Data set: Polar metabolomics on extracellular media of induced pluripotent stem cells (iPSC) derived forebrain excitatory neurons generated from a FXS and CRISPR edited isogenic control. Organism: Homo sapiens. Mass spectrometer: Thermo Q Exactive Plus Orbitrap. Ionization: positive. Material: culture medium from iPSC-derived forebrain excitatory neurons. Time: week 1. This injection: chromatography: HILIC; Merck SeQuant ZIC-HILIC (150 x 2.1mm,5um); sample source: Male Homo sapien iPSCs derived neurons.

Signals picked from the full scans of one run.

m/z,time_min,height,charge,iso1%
170.072,3.72,3.1e5,-,-
170.104,3.72,8.1e4,-,-
158.173,3.72,7.8e4,-,-
181.097,3.72,7.0e4,-,-
125.038,3.72,4.5e4,-,-
215.158,3.72,3.6e4,-,-
178.087,3.72,3.5e4,-,-
93.045,3.74,7.8e4,-,-
106.053,3.74,6.7e4,-,-
143.082,3.76,1.5e5,-,-
162.103,3.76,8.0e4,-,-
274.055,3.76,7.6e4,-,-
128.090,3.76,5.3e4,-,-
176.082,3.76,5.2e4,-,-
105.066,3.76,4.0e4,-,-
196.077,3.79,2.2e5,-,-
102.092,3.79,1.7e5,-,-
193.097,3.79,9.5e4,-,-
176.092,3.79,8.9e4,-,-
151.087,3.79,8.8e4,-,-
207.018,3.79,6.1e4,-,-
159.100,3.79,4.6e4,-,-
347.140,3.79,4.3e4,-,-
154.050,3.79,4.2e4,-,-
171.078,3.81,2.5e5,-,-
106.065,3.81,8.0e4,-,-
156.102,3.81,7.8e4,-,-
124.039,3.81,7.7e4,-,-
188.128,3.81,7.5e4,-,-
131.082,3.81,7.4e4,-,-
199.108,3.81,4.1e4,-,-
85.040,3.81,3.8e4,-,-
190.134,3.81,3.0e4,-,-
170.075,3.84,3.8e5,-,-
157.134,3.84,9.7e4,-,-
152.064,3.84,9.4e4,-,-
195.081,3.84,8.4e4,-,-
135.080,3.84,4.8e4,-,-
186.087,3.84,4.7e4,-,-
208.097,3.84,4.0e4,-,-
185.092,3.84,3.6e4,-,-
102.128,3.86,2.1e5,-,-
138.103,3.86,1.4e5,-,-
230.248,3.86,1.2e5,-,-
144.927,3.86,1.1e5,-,-
115.050,3.86,1.1e5,-,-
124.059,3.86,1.1e5,-,-
229.154,3.86,1.0e5,-,-
153.077,3.86,1.0e5,-,-
170.011,3.86,6.0e4,-,-
211.144,3.86,5.2e4,-,-
131.086,3.88,3.2e5,-,-
180.138,3.88,1.5e5,-,-
220.133,3.88,1.3e5,-,-
138.055,3.88,1.1e5,-,-
222.112,3.88,8.7e4,-,-
241.986,3.88,7.3e4,-,-
377.145,3.88,7.3e4,-,-
176.035,3.88,6.5e4,-,-
131.126,3.88,5.8e4,-,-
96.064,3.88,5.3e4,-,-
109.101,3.88,5.2e4,-,-
101.060,3.88,4.6e4,-,-
134.118,3.88,3.9e4,-,-
227.103,3.88,3.5e4,-,-
338.145,3.91,4.1e5,-,-
106.053,3.91,6.3e4,-,-
196.108,3.91,5.1e4,-,-
173.082,3.91,4.6e4,-,-
182.118,3.91,4.2e4,-,-
198.124,3.91,4.0e4,-,-
252.025,3.93,4.7e4,-,-
168.138,3.96,3.9e5,-,-
158.096,3.96,3.4e5,-,-
156.991,3.96,3.3e5,-,-
203.121,3.96,2.9e5,-,-
154.072,3.96,2.4e5,-,-
131.162,3.96,1.5e5,-,-
157.988,3.96,1.3e5,-,-
158.986,3.96,1.3e5,-,-
279.159,3.96,1.3e5,-,-
102.067,3.96,1.1e5,-,-
118.082,3.96,1.1e5,-,-
178.131,3.96,9.9e4,-,-
149.074,3.96,8.7e4,-,-
309.148,3.96,8.4e4,-,-
165.102,3.96,6.9e4,-,-
116.082,3.96,6.2e4,-,-
191.085,3.96,5.8e4,-,-
225.123,3.96,5.6e4,-,-
187.144,3.96,5.6e4,-,-
71.061,3.96,5.3e4,-,-
221.074,3.96,5.1e4,-,-
283.165,3.96,4.8e4,-,-
254.175,3.96,4.2e4,-,-
128.090,3.96,3.8e4,-,-
155.154,3.98,2.4e5,-,-
139.087,3.98,1.5e5,-,-
143.118,3.98,1.2e5,-,-
165.077,3.98,9.3e4,-,-
154.061,3.98,6.5e4,-,-
151.061,3.98,5.9e4,-,-
163.086,3.98,4.5e4,-,-
187.108,3.98,4.3e4,-,-
141.139,3.98,4.3e4,-,-
142.123,3.98,4.1e4,-,-
208.119,3.98,3.9e4,-,-
114.075,3.98,3.7e4,-,-
550.628,3.98,3.6e4,-,-
140.082,4.00,4.6e5,-,-
150.113,4.00,3.1e5,-,-
163.098,4.00,2.5e5,-,-
214.108,4.00,7.8e4,-,-
156.981,4.00,5.9e4,-,-
234.918,4.00,4.8e4,-,-
236.092,4.00,4.6e4,-,-
245.149,4.00,4.1e4,-,-
149.096,4.00,3.3e4,-,-
136.087,4.03,3.6e5,-,-
175.098,4.03,1.4e5,-,-
127.050,4.03,1.1e5,-,-
157.097,4.03,1.0e5,-,-
123.092,4.03,9.1e4,-,-
459.147,4.03,6.8e4,-,-
106.053,4.03,6.6e4,-,-
207.124,4.03,5.7e4,-,-
122.060,4.03,5.5e4,-,-
152.107,4.03,4.5e4,-,-
185.092,4.03,4.0e4,-,-
208.170,4.03,4.0e4,-,-
120.066,4.03,3.6e4,-,-
399.127,4.03,3.3e4,-,-
405.199,4.05,1.1e5,-,-
160.133,4.05,4.5e4,-,-
130.050,4.05,3.8e4,-,-
192.102,4.05,3.7e4,-,-
89.060,4.05,3.7e4,-,-
215.158,4.05,3.6e4,-,-
118.123,4.08,4.5e5,-,-
101.071,4.08,3.3e5,-,-
87.092,4.08,1.5e5,-,-
166.975,4.10,7.1e4,-,-
136.056,4.10,4.4e4,-,-
180.077,4.10,4.2e4,-,-
248.078,4.10,3.9e4,-,-
135.067,4.13,8.1e4,-,-
74.080,4.13,7.7e4,-,-
164.107,4.13,5.2e4,-,-
168.102,4.13,4.6e4,-,-
180.088,4.13,4.6e4,-,-
156.066,4.13,4.0e4,-,-
101.060,4.13,4.0e4,-,-
176.107,4.13,3.9e4,-,-
172.169,4.13,3.9e4,-,-
175.090,4.13,3.5e4,-,-
133.105,4.13,3.3e4,-,-
144.102,4.15,2.4e5,-,-
178.131,4.15,7.6e4,-,-
72.045,4.15,6.0e4,-,-
186.944,4.15,4.3e4,-,-
154.050,4.15,4.0e4,-,-
121.051,4.15,3.3e4,-,-
238.180,4.15,2.8e4,-,-
99.056,4.17,3.4e5,-,-
74.061,4.17,2.0e5,-,-
215.077,4.17,4.1e4,-,-
85.040,4.17,3.9e4,-,-
105.066,4.17,3.2e4,-,-
125.071,4.20,3.6e5,-,-
117.066,4.20,8.9e4,-,-
162.112,4.20,8.5e4,-,-
175.144,4.20,5.3e4,-,-
157.989,4.20,5.0e4,-,-
165.066,4.20,4.5e4,-,-
100.087,4.20,4.5e4,-,-
230.139,4.20,3.9e4,-,-
234.134,4.20,3.8e4,-,-
162.066,4.20,3.7e4,-,-
663.454,4.20,3.2e4,-,-
165.114,4.22,9.2e4,-,-
139.988,4.22,8.8e4,-,-
166.123,4.22,5.7e4,-,-
82.066,4.22,5.6e4,-,-
109.101,4.22,4.4e4,-,-
74.099,4.22,4.3e4,-,-
150.077,4.25,2.3e5,-,-
100.076,4.25,2.1e5,-,-
134.071,4.25,2.0e5,-,-
125.082,4.25,2.0e5,-,-
152.082,4.25,2.0e5,-,-
150.103,4.25,1.6e5,-,-
141.066,4.25,1.4e5,-,-
164.093,4.25,1.4e5,-,-
141.077,4.25,8.7e4,-,-
113.082,4.25,6.6e4,-,-
189.113,4.25,6.3e4,-,-
170.117,4.25,5.7e4,-,-
194.129,4.25,5.0e4,-,-
269.100,4.25,5.0e4,-,-
186.087,4.25,4.7e4,-,-
